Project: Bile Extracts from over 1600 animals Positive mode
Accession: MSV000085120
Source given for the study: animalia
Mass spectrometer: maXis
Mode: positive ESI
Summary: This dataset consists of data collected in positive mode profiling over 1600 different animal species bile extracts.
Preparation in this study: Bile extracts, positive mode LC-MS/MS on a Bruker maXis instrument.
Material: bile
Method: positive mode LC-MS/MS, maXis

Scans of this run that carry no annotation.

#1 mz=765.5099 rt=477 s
strong (>30%): 184.075 514.455 638.452 697.523
medium (5-30%): 146.980 184.038 185.075 363.280 515.466 639.458 697.428 698.524
weak (<5%): 146.958 357.218 367.318 399.252 421.308 423.276 439.324 492.472 516.461 639.382 640.449 699.553 763.510

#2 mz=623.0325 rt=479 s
strong (>30%): 477.990 540.006 623.036
medium (5-30%): 184.075 245.946 289.944 291.935 309.958 311.946 331.947 351.950 391.974 393.970 413.976 415.970 416.959 455.982 457.981 475.994 477.930 478.979 539.889 541.007 558.020 559.029 620.408 621.401 621.438
weak (<5%): 104.107 204.978 269.932 274.928 329.957 336.936 395.967 476.999

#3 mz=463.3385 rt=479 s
strong (>30%): 423.322 463.340
medium (5-30%): 101.058 140.064 156.104 160.085 177.087 186.111 297.280 329.235 341.283 382.330 401.342 421.301 422.289 424.280 424.326 427.301 441.336 442.308 442.335 461.292 461.354
weak (<5%): 110.098 120.086 170.072 175.100 179.063 184.064 219.132 294.255 347.290 405.280 419.260 425.322 461.467

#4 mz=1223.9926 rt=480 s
strong (>30%): 423.321
medium (5-30%): 424.324 441.332 442.336 823.656
weak (<5%): 425.329 824.660

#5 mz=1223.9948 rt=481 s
strong (>30%): 423.321 441.332
medium (5-30%): 424.325 442.338 464.351
weak (<5%): 425.328 823.661

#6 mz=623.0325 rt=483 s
strong (>30%): 477.989 540.010 558.020 623.033
medium (5-30%): 184.073 269.938 288.934 289.931 329.958 331.958 351.956 373.954 393.971 413.979 414.963 415.972 455.983 457.971 475.998 478.970 541.013 620.448 620.916 621.432
weak (<5%): 245.938 290.929 291.941 292.906 310.999 311.942 352.942 353.957 395.955 475.913 559.010 620.418

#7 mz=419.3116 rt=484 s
strong (>30%): 417.337 419.315
medium (5-30%): 184.075 185.075 225.116 312.302 358.276 377.268 378.272 381.296 388.321 400.376 417.285
weak (<5%): 111.113 133.103 146.986 173.109 183.121 189.121 252.091 293.178 321.138 333.166 379.286 399.300 403.131 417.225

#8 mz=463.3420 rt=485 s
strong (>30%): 463.341
medium (5-30%): 135.078 184.071 403.315 421.218 421.292 423.276 423.314 461.283 461.356 461.410
weak (<5%): 135.012 179.099 193.162 211.125 293.221 295.174 301.190 311.285 321.242 347.253 349.212 379.232 403.358 422.298 430.200 441.334 460.345

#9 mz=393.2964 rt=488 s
strong (>30%): 393.296
medium (5-30%): 149.021 184.073 236.240 264.273 281.174 346.332
weak (<5%): 97.105 123.122 165.043 185.077 266.155 391.270 391.312

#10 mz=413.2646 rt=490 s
strong (>30%): 189.016 301.137 411.345 413.265
medium (5-30%): 135.117 184.071 302.137
weak (<5%): 107.086 145.106 149.131 175.114 189.989 193.131 243.171 361.313 368.142 397.352

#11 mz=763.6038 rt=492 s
strong (>30%): 184.074 393.296
medium (5-30%): 185.077 375.211 375.317 377.299 394.300 413.265
weak (<5%): 514.466 638.455

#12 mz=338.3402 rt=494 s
strong (>30%): 184.073
medium (5-30%): 100.076 107.082 125.001 135.116 163.151 184.028 264.264 282.283 304.310 321.312
weak (<5%): 98.099 104.108 109.099 111.078 113.102 114.080 114.092 121.108 137.137 138.134 139.153 149.131 153.121 156.173 181.159 185.078 207.205 252.231 256.267 265.265 278.290 296.288 296.337 322.254

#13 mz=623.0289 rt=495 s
strong (>30%): 475.991 477.984 540.002 558.016 623.032
medium (5-30%): 184.066 287.949 289.945 290.927 292.929 309.954 329.959 331.945 351.960 353.964 373.966 393.971 413.973 414.984 415.966 416.964 455.980 456.985 457.974 476.998 478.986 494.005 541.008 559.028 619.448 620.386 620.438 620.480 621.333 621.385 621.442

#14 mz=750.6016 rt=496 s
strong (>30%): 413.266
medium (5-30%): 184.075 301.141 414.270 415.278

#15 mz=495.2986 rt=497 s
strong (>30%): 495.299
medium (5-30%): 182.114 184.074 270.302 271.315 453.325 492.371 493.391
weak (<5%): 100.116 104.108 123.121 158.972 192.081 208.093 297.218 308.317 352.195 453.292

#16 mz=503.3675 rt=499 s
strong (>30%): 503.370
medium (5-30%): 471.335
weak (<5%): 149.143 162.019 182.168 184.071 184.887 190.120 222.061 268.067 277.182 357.239 395.298 429.325 433.341 437.301 472.276 472.352 473.464 484.399 501.365 501.429 501.513

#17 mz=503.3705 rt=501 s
strong (>30%): 503.371
medium (5-30%): 211.098 429.334 471.350 501.379
weak (<5%): 158.964 159.096 184.888 190.116 201.158 225.109 236.091 238.246 252.872 265.164 291.270 294.185 380.359 391.309 435.353 459.378 461.345 463.348 472.319 500.511

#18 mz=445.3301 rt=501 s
strong (>30%): 445.325
medium (5-30%): 119.054 133.107 143.066 184.068 184.890 236.141 405.306 443.307 443.346
weak (<5%): 153.082 167.153 198.080 205.195 264.259

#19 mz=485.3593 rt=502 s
strong (>30%): 485.359
weak (<5%): 149.006 184.076 203.117 213.000 219.061 228.239 441.336 444.405 445.332 482.301 482.471 483.310 483.348

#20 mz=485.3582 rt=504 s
strong (>30%): 485.354
medium (5-30%): 184.078 483.337 483.376
weak (<5%): 95.076 111.123 122.104 127.075 147.064 158.115 163.138 265.220 284.247 341.328 415.261 441.376 443.279

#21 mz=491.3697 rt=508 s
strong (>30%): 489.389 491.369
medium (5-30%): 98.991 149.060 186.115 204.033 216.895 216.928 218.912 226.961 242.849 265.280 270.318 304.017 307.188 337.327 346.296 351.238 357.269 375.285 429.349 431.263 431.349 449.315 451.304 488.312 488.395

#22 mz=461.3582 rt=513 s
strong (>30%): 461.360
medium (5-30%): 95.083 97.107 109.070 119.087 123.122 190.910 219.108 233.157 361.310 389.226 393.321 419.318 443.395 458.345 458.488 459.280 459.346 459.381

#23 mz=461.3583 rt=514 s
strong (>30%): 461.357
medium (5-30%): 119.085 184.893 347.301 362.302 419.335 458.340 458.460 459.374 459.464
weak (<5%): 159.108 173.126 205.195 223.070 372.328 420.311

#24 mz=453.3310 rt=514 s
strong (>30%): 111.079 142.127 165.134 184.886 195.135 196.136 283.256 382.981 397.274 411.314 451.351

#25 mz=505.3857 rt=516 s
strong (>30%): 503.377 505.388
medium (5-30%): 145.103 179.108 184.063 184.889 185.883 189.011 200.109 219.101 246.110 251.110 252.882 281.174 333.253 349.257 389.300 433.374 441.301 442.361 450.323 461.326 463.316 464.320 465.322 502.298 502.360 503.157 503.308

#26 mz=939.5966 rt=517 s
strong (>30%): 939.593
weak (<5%): 146.980 184.071 200.952 216.919 226.949 232.881 254.146 280.115 285.185 378.926 394.877 399.299 425.323 475.369 475.420 477.363 478.399 485.313 518.346 519.362 521.341 539.333 552.382 582.435 604.201 624.572 661.382 670.225 685.859 743.383 748.569 799.550 936.701 937.538 937.606

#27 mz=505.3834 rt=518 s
strong (>30%): 503.399 505.385
medium (5-30%): 184.888 185.886 252.872 319.225 365.264 389.307 447.348 448.289 461.340 463.278 463.345 465.293
weak (<5%): 147.954 209.157 448.334 465.226

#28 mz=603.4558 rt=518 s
strong (>30%): 603.464
medium (5-30%): 193.089 193.121 319.221 391.265 465.363 469.340 561.342 561.423 600.421 601.349 601.435
weak (<5%): 111.080 112.051 137.057 137.107 166.086 184.061 192.924 249.166 262.140 278.210 285.247 345.150 395.331 417.342 447.393 461.279 505.252 517.444 545.411

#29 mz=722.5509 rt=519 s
strong (>30%): 722.553
medium (5-30%): 184.074 244.974
weak (<5%): 185.074 186.081 187.121 200.956 210.075 216.922 226.951 230.074 235.099 239.112 252.884 254.228 259.927 282.237 310.923 335.168 337.101 337.235 351.308 354.237 367.300 378.919 383.323 441.295 485.348 600.481 622.412 655.356 719.391 719.527 719.571 720.489 720.552

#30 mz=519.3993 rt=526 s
strong (>30%): 517.428 519.399
medium (5-30%): 161.133 207.146 221.108 221.150 221.914 227.150 239.119 244.968 248.885 264.253 270.297 291.188 298.347 299.355 337.251 420.335 446.342 447.353 459.373 459.422 463.283 464.331 477.351 478.360 479.318 516.365

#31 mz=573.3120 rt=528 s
strong (>30%): 573.311
medium (5-30%): 200.953 571.427
weak (<5%): 114.069 135.008 139.023 208.072 226.942 253.861 263.091 296.241 315.220 345.268 385.150 390.321 415.311 441.232 461.340 462.359 471.271 496.317 503.528 505.395 517.422 538.409 542.512 552.568 571.582

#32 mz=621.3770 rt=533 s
strong (>30%): 313.180 540.000 553.385 558.021
medium (5-30%): 158.963 216.930 226.950 263.200 287.948 289.935 311.294 313.084 314.176 315.178 331.955 338.343 351.960 393.963 413.976 415.928 415.973 433.973 455.986 475.994 477.991 479.004 541.008 553.280 554.388 555.387 618.493 618.549 619.473
weak (<5%): 274.936 478.978 559.017

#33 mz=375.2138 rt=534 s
strong (>30%): 333.168 375.213
medium (5-30%): 149.100 319.147 331.139 332.169 373.174 373.336
weak (<5%): 161.103 175.072 261.107 275.121

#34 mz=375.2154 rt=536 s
strong (>30%): 333.168 375.215
medium (5-30%): 107.087 146.984 208.138 277.097 319.151 320.142 331.135 331.161 334.172 373.181
weak (<5%): 334.247 348.227

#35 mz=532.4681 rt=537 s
strong (>30%): 532.465
medium (5-30%): 105.000 135.003 158.969 200.956 226.951 459.391 471.411 473.400 489.364 491.342 491.384 514.379 514.448 529.385 529.445 530.351 530.383 530.428 530.458
weak (<5%): 102.956 107.009 109.087 184.046 184.894 217.009 465.374 471.291 473.360 477.202 487.324

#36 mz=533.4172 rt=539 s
strong (>30%): 365.263 487.373 531.442 533.414
medium (5-30%): 105.002 111.101 123.116 158.963 184.896 200.946 226.951 235.095 305.198 366.260 388.325 397.007 399.289 403.337 459.439 465.395 471.365 473.304 474.406 475.316 488.374 488.460 489.344 490.344 491.312 491.367 515.410 516.422 530.395 530.461 531.302 531.338

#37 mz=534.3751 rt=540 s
strong (>30%): 365.266 487.370 489.348 531.442 532.433 532.475 534.374
medium (5-30%): 105.005 122.106 123.117 135.002 148.005 162.980 176.044 185.891 200.952 207.111 225.107 250.103 284.332 305.214 366.247 391.280 393.288 413.279 449.325 450.326 459.389 473.362 477.191 488.365 490.358 491.327 491.367 502.259 531.386

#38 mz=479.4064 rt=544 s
strong (>30%): 195.129 479.403
medium (5-30%): 141.020 153.027 477.315 477.360 477.396
weak (<5%): 125.095 149.014 374.269 441.358

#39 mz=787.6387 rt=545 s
strong (>30%): 184.072 405.313 406.314 423.323
medium (5-30%): 185.078 424.331 785.571
weak (<5%): 174.959 200.950 226.959 407.304 446.356

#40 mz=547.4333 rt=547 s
strong (>30%): 545.449
medium (5-30%): 123.118 158.962 175.955 184.897 200.947 277.178 298.334 445.346 545.270 545.318 545.377
